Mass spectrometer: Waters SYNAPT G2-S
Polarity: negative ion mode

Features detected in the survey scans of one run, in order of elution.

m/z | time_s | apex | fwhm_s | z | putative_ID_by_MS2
201.113 | 372 | 1.4e4 | 20 | 1 |
431.190 | 372 | 1.3e4 | 32 | 1 |
377.180 | 372 | 1.2e4 | 24 | - |
455.153 | 372 | 5.2e3 | 16 | - |
223.096 | 372 | 4.5e3 | 24 | - |
430.213 | 372 | 4.1e3 | 34 | - |
403.158 | 372 | 3.5e3 | 20 | 1 |
499.212 | 372 | 3.4e3 | 16 | - |
399.163 | 372 | 2.6e3 | 20 | - |
357.100 | 375 | 5.3e4 | 34 | - |
246.074 | 375 | 1.3e4 | 24 | 2 |
231.032 | 375 | 9.8e3 | 25 | - |
361.149 | 375 | 7.2e3 | 20 | - |
253.144 | 375 | 6.8e3 | 17 | - |
447.221 | 375 | 5.7e3 | 17 | 1 |
411.163 | 375 | 4.0e3 | 20 | 1 |
179.107 | 375 | 3.6e3 | 20 | - |
359.134 | 375 | 3.2e3 | 17 | - |
344.153 | 375 | 2.6e3 | 17 | - |
213.113 | 379 | 2.3e5 | 12 | - | C11H17O4-
433.206 | 379 | 1.8e5 | 12 | 1 |
235.095 | 379 | 3.4e4 | 16 | - |
455.187 | 379 | 2.6e4 | 16 | 1 |
425.179 | 379 | 9.6e3 | 16 | - |
431.225 | 379 | 7.7e3 | 29 | 1 |
483.256 | 379 | 6.7e3 | 44 | - |
267.123 | 379 | 6.6e3 | 16 | - |
195.102 | 379 | 6.4e3 | 17 | - |
509.236 | 379 | 5.9e3 | 20 | 1 |
287.149 | 379 | 3.8e3 | 16 | - |
514.278 | 379 | 3.0e3 | 25 | - |
548.305 | 379 | 2.9e3 | 29 | - |
539.247 | 384 | 8.4e5 | 16 | 1 |
272.129 | 384 | 8.7e4 | 13 | 1 | C16H18NO3-
353.088 | 384 | 3.1e4 | 13 | - |
523.253 | 384 | 1.3e4 | 17 | - |
405.176 | 384 | 9.5e3 | 17 | - |
273.170 | 384 | 6.2e3 | 20 | 1 |
271.121 | 384 | 5.4e3 | 29 | - |
213.149 | 384 | 3.3e3 | 25 | - |
429.193 | 384 | 2.9e3 | 86 | - |
525.232 | 384 | 2.8e3 | 20 | - |
481.243 | 387 | 5.2e5 | 22 | 1 | C25H37O9-
464.300 | 387 | 4.2e4 | 20 | - |
341.123 | 387 | 3.7e4 | 17 | 1 |
453.175 | 387 | 3.5e4 | 13 | - |
257.139 | 387 | 2.1e4 | 17 | - |
549.229 | 387 | 1.7e4 | 22 | - |
165.092 | 387 | 1.4e4 | 17 | - |
511.252 | 387 | 1.3e4 | 17 | 1 |
169.123 | 387 | 7.6e3 | 17 | - |
409.110 | 387 | 6.7e3 | 22 | - |
359.170 | 387 | 5.1e3 | 25 | - |
415.232 | 387 | 4.7e3 | 34 | - |
311.148 | 387 | 3.6e3 | 29 | - |
469.170 | 387 | 3.5e3 | 29 | - |
377.217 | 387 | 3.3e3 | 22 | - |
427.159 | 387 | 3.0e3 | 22 | - |
674.317 | 387 | 2.6e3 | 29 | - |
385.168 | 392 | 7.4e4 | 17 | 1 |
373.149 | 392 | 3.2e4 | 32 | - |
175.024 | 392 | 3.0e4 | 29 | 1 |
113.024 | 392 | 2.4e4 | 29 | 1 |
383.152 | 392 | 1.5e4 | 17 | - |
407.279 | 392 | 8.1e3 | 20 | - |
162.023 | 392 | 5.8e3 | 13 | - |
247.095 | 392 | 4.1e3 | 24 | - |
183.103 | 392 | 3.9e3 | 17 | - |
403.196 | 392 | 2.7e3 | 37 | 1 |
369.173 | 396 | 8.4e5 | 17 | 1 |
479.227 | 396 | 1.8e5 | 17 | 1 |
343.139 | 396 | 1.2e5 | 13 | - |
389.180 | 396 | 7.9e4 | 17 | 1 |
327.144 | 396 | 6.6e4 | 13 | - |
525.268 | 396 | 6.3e4 | 17 | 1 |
527.211 | 396 | 3.0e4 | 25 | - |
167.107 | 396 | 2.0e4 | 17 | - |
225.113 | 396 | 1.9e4 | 29 | 1 |
443.191 | 396 | 1.8e4 | 17 | - |
365.143 | 396 | 1.7e4 | 20 | - |
411.125 | 396 | 1.3e4 | 25 | - |
505.262 | 396 | 1.3e4 | 29 | 1 |
547.214 | 396 | 5.8e3 | 22 | - |
459.203 | 396 | 4.4e3 | 13 | - |
295.165 | 396 | 3.9e3 | 22 | - |
331.138 | 396 | 3.7e3 | 17 | - |
373.184 | 396 | 3.5e3 | 25 | - |
313.165 | 396 | 3.1e3 | 20 | - |
467.189 | 401 | 7.8e4 | 20 | - | C23H31O10-
415.196 | 401 | 3.9e4 | 20 | 1 |
300.126 | 401 | 2.2e4 | 12 | - |
465.246 | 401 | 2.2e4 | 16 | - |
581.258 | 401 | 8.9e3 | 20 | - |
429.175 | 401 | 8.9e3 | 16 | - |
643.366 | 401 | 8.7e3 | 20 | - |
314.141 | 401 | 7.9e3 | 29 | - |
507.220 | 401 | 7.7e3 | 12 | - |
181.123 | 401 | 7.2e3 | 16 | - |
568.280 | 401 | 3.7e3 | 20 | - |
281.139 | 401 | 3.2e3 | 29 | - |
483.185 | 401 | 2.9e3 | 20 | - |
237.111 | 401 | 2.8e3 | 41 | - |
526.244 | 404 | 2.6e5 | 17 | 1 |
329.159 | 404 | 1.6e5 | 12 | - |
528.258 | 404 | 4.1e4 | 17 | 1 |
305.159 | 404 | 3.2e4 | 17 | - |
319.138 | 404 | 2.5e4 | 20 | - |
441.173 | 404 | 1.4e4 | 17 | - |
462.283 | 404 | 1.1e4 | 12 | 1 |
249.111 | 404 | 9.8e3 | 16 | - |
461.218 | 404 | 8.7e3 | 17 | - |
413.180 | 404 | 7.7e3 | 37 | 1 |
532.309 | 404 | 5.7e3 | 32 | - |
487.251 | 404 | 5.0e3 | 17 | - |
391.232 | 404 | 3.5e3 | 17 | - |
387.200 | 404 | 3.1e3 | 17 | - |
270.112 | 404 | 3.1e3 | 29 | - |
346.167 | 404 | 2.8e3 | 20 | - |
435.221 | 408 | 4.9e4 | 20 | - |
271.154 | 408 | 2.7e4 | 16 | - |
227.128 | 408 | 2.7e4 | 16 | 1 |
481.204 | 408 | 2.5e4 | 16 | - |
427.195 | 408 | 1.8e4 | 16 | 1 |
193.035 | 408 | 1.4e4 | 16 | - |
269.138 | 408 | 1.4e4 | 16 | - |
413.215 | 408 | 1.3e4 | 16 | - |
387.164 | 408 | 1.3e4 | 16 | - |
279.125 | 408 | 9.6e3 | 24 | - |
457.205 | 408 | 7.0e3 | 29 | 1 |
611.340 | 408 | 6.3e3 | 16 | - |
293.135 | 408 | 5.5e3 | 12 | - |
267.159 | 408 | 4.4e3 | 17 | - |
405.210 | 408 | 4.3e3 | 20 | - |
225.060 | 408 | 4.0e3 | 20 | - |
439.195 | 408 | 2.8e3 | 54 | 1 |
509.273 | 413 | 3.0e4 | 17 | - |
427.177 | 413 | 2.3e4 | 24 | - |
429.210 | 413 | 2.1e4 | 17 | 1 |
565.299 | 413 | 2.0e4 | 17 | 1 |
419.190 | 413 | 7.5e3 | 20 | - |
497.200 | 413 | 4.1e3 | 20 | - |
459.221 | 413 | 4.0e3 | 37 | 1 |
183.139 | 413 | 3.6e3 | 17 | - |
297.181 | 413 | 3.6e3 | 29 | - |
625.356 | 413 | 2.9e3 | 17 | - |
232.058 | 413 | 2.7e3 | 24 | - |
331.175 | 416 | 1.3e5 | 12 | 1 | C16H27O7-
567.315 | 416 | 6.1e4 | 17 | - |
463.232 | 416 | 5.5e4 | 12 | 1 |
613.356 | 416 | 4.1e4 | 17 | - |
446.289 | 416 | 3.3e4 | 12 | 1 |
415.214 | 416 | 2.9e4 | 32 | 1 |
495.221 | 416 | 2.8e4 | 17 | - |
511.216 | 416 | 2.4e4 | 22 | - |
429.175 | 416 | 2.2e4 | 17 | 1 |
624.336 | 416 | 2.0e4 | 25 | 1 |
411.200 | 416 | 1.8e4 | 17 | 1 |
583.309 | 416 | 1.0e4 | 25 | - |
302.142 | 416 | 8.1e3 | 17 | - |
531.220 | 416 | 3.9e3 | 17 | - |
330.137 | 416 | 3.7e3 | 17 | - |
239.128 | 416 | 3.6e3 | 22 | - |
367.157 | 421 | 8.5e5 | 17 | 1 |
229.144 | 421 | 6.2e5 | 13 | - |
511.289 | 421 | 1.1e5 | 17 | - |
251.126 | 421 | 8.6e4 | 17 | - | C12H20NaO4-
469.225 | 421 | 6.3e4 | 17 | 1 |
211.134 | 421 | 2.7e4 | 22 | - |
287.611 | 421 | 1.6e4 | 20 | 2 |
464.300 | 421 | 1.0e4 | 20 | - |
391.195 | 421 | 6.4e3 | 29 | - |
528.261 | 425 | 2.4e5 | 13 | - | C26H42NO8S-
267.123 | 425 | 4.5e4 | 17 | - |
550.243 | 425 | 3.5e4 | 22 | - | C26H41NNaO8S-
627.372 | 425 | 2.4e4 | 13 | 1 |
461.238 | 425 | 2.0e4 | 25 | - |
193.035 | 425 | 2.0e4 | 17 | 1 |
345.154 | 425 | 2.0e4 | 13 | 1 |
509.237 | 425 | 9.9e3 | 17 | - |
238.078 | 425 | 9.8e3 | 25 | 2 |
487.253 | 425 | 6.2e3 | 17 | 1 |
399.184 | 425 | 3.6e3 | 17 | - |
419.226 | 425 | 3.5e3 | 22 | - |
473.238 | 425 | 3.2e3 | 29 | - |
333.206 | 425 | 2.7e3 | 13 | - |
465.250 | 430 | 1.5e6 | 16 | 1 | C25H37O8-
533.237 | 430 | 6.0e4 | 20 | - |
378.102 | 430 | 4.8e4 | 16 | 1 | C18H20NO6S-
413.218 | 430 | 3.7e4 | 16 | 1 |
298.145 | 430 | 1.3e4 | 17 | - |
245.067 | 430 | 8.3e3 | 24 | 2 |
253.145 | 430 | 6.1e3 | 20 | - |
343.176 | 430 | 2.7e3 | 24 | - |
369.175 | 433 | 2.2e6 | 17 | 1 |
509.276 | 433 | 7.8e4 | 20 | - |
455.228 | 433 | 1.9e4 | 12 | - |
607.349 | 433 | 1.3e4 | 17 | 1 |
304.159 | 433 | 4.4e3 | 20 | - |
477.210 | 433 | 2.8e3 | 12 | - |
471.242 | 437 | 1.1e5 | 12 | 1 |
448.306 | 437 | 6.5e4 | 32 | 1 |
511.254 | 437 | 2.3e4 | 20 | 1 |
493.224 | 437 | 9.6e3 | 29 | - |
553.302 | 437 | 8.9e3 | 20 | - |
443.227 | 437 | 4.3e3 | 45 | - |
351.163 | 437 | 3.0e3 | 37 | 1 |
446.290 | 442 | 2.0e5 | 25 | - |
224.062 | 442 | 3.7e4 | 33 | 2 |
514.273 | 442 | 1.9e4 | 37 | - |
467.264 | 442 | 7.5e3 | 25 | 1 |
444.275 | 442 | 6.9e3 | 20 | 1 |
515.283 | 442 | 5.3e3 | 20 | - |
493.243 | 442 | 5.1e3 | 20 | - |
499.291 | 442 | 4.9e3 | 17 | - |
225.062 | 442 | 4.7e3 | 24 | 2 |
183.103 | 442 | 4.6e3 | 28 | - |
333.191 | 442 | 3.1e3 | 17 | - |
463.255 | 442 | 3.1e3 | 29 | - |
489.269 | 445 | 5.4e4 | 21 | - | C24H41O10-
419.227 | 445 | 3.2e4 | 17 | - |
567.316 | 445 | 8.8e3 | 13 | - |
441.211 | 445 | 7.1e3 | 17 | 1 |
255.160 | 445 | 6.1e3 | 17 | - |
359.171 | 445 | 5.6e3 | 25 | 1 |
611.377 | 445 | 3.9e3 | 17 | - |
421.226 | 445 | 3.7e3 | 25 | 1 |
328.159 | 445 | 2.8e3 | 17 | - |
395.207 | 450 | 4.1e4 | 13 | 1 |
243.160 | 450 | 1.0e4 | 20 | - |
477.259 | 450 | 8.9e3 | 28 | - |
463.194 | 450 | 4.2e3 | 13 | - |
453.213 | 450 | 4.2e3 | 17 | - |
399.219 | 450 | 4.0e3 | 17 | - |
393.191 | 450 | 3.1e3 | 12 | - |
269.176 | 450 | 2.8e3 | 17 | - |
265.144 | 450 | 2.8e3 | 17 | 1 |
512.267 | 453 | 2.4e5 | 17 | 1 | C26H43NO7S [M-H]-
534.249 | 453 | 3.3e4 | 20 | - |
471.241 | 453 | 2.5e4 | 13 | - |
411.201 | 453 | 3.8e3 | 17 | - |
253.144 | 458 | 1.7e4 | 23 | - |
369.173 | 458 | 1.3e4 | 12 | 1 |
425.199 | 458 | 5.1e3 | 20 | - |
373.185 | 458 | 3.7e3 | 15 | - |
361.222 | 458 | 3.7e3 | 15 | 1 |
277.143 | 458 | 2.8e3 | 12 | - |
381.227 | 458 | 2.6e3 | 20 | 1 |
397.185 | 462 | 3.4e3 | 17 | - |
223.134 | 465 | 1.3e5 | 28 | - |
279.614 | 465 | 4.2e3 | 28 | 2 |
591.351 | 470 | 9.2e3 | 12 | - |
397.222 | 473 | 2.1e4 | 16 | 1 |
325.184 | 473 | 1.5e4 | 36 | 1 |
288.619 | 473 | 1.5e4 | 40 | 2 |
465.209 | 473 | 3.1e3 | 16 | - |
411.200 | 478 | 1.9e4 | 16 | - |
293.178 | 478 | 8.8e3 | 21 | 1 |
447.238 | 490 | 3.1e4 | 16 | - |
455.246 | 493 | 1.8e4 | 12 | 1 |
449.254 | 501 | 1.1e4 | 12 | 1 |
315.253 | 501 | 2.7e3 | 13 | - |
265.147 | 518 | 2.8e3 | 84 | - |
299.258 | 549 | 2.1e4 | 15 | 1 |
311.201 | 557 | 3.7e4 | 12 | - | C21H27O2-
271.227 | 566 | 3.1e3 | 28 | - |
339.199 | 570 | 7.9e3 | 53 | 1 |
116.929 | 574 | 1.5e4 | 177 | - |
327.127 | 577 | 1.9e4 | 20 | - |
100.934 | 599 | 6.3e3 | 152 | - |
144.923 | 602 | 3.7e3 | 120 | - |
355.157 | 610 | 2.5e4 | 16 | 1 |
265.147 | 622 | 1.8e4 | 28 | 1 |
297.152 | 627 | 5.5e3 | 52 | 1 | C16H25O3S-
383.188 | 646 | 2.6e4 | 13 | - |
321.173 | 742 | 3.7e3 | 28 | 1 |
311.168 | 789 | 2.4e4 | 40 | 1 | C17H27O3S-
134.895 | 789 | 3.3e3 | 260 | - |
248.960 | 798 | 3.1e4 | 24 | - |
112.986 | 798 | 2.7e4 | 20 | - |
264.934 | 798 | 5.2e3 | 15 | - |
416.881 | 798 | 3.0e3 | 28 | 1 |
568.829 | 798 | 2.7e3 | 15 | 1 |
134.866 | 810 | 2.6e3 | 28 | - |
116.929 | 814 | 3.5e4 | 16 | - |
224.062 | 814 | 6.2e3 | 20 | 2 |
288.619 | 814 | 3.3e3 | 16 | 2 |
125.873 | 814 | 3.3e3 | 13 | - |
101.941 | 822 | 6.3e3 | 36 | 1 |
145.931 | 826 | 1.6e4 | 36 | 1 |
235.926 | 826 | 8.0e3 | 36 | 1 |
239.903 | 826 | 6.9e3 | 56 | 1 |
352.853 | 826 | 6.7e3 | 28 | 1 |
420.840 | 826 | 4.0e3 | 31 | 1 |
195.913 | 826 | 3.5e3 | 48 | - |
151.923 | 834 | 3.0e3 | 48 | - |
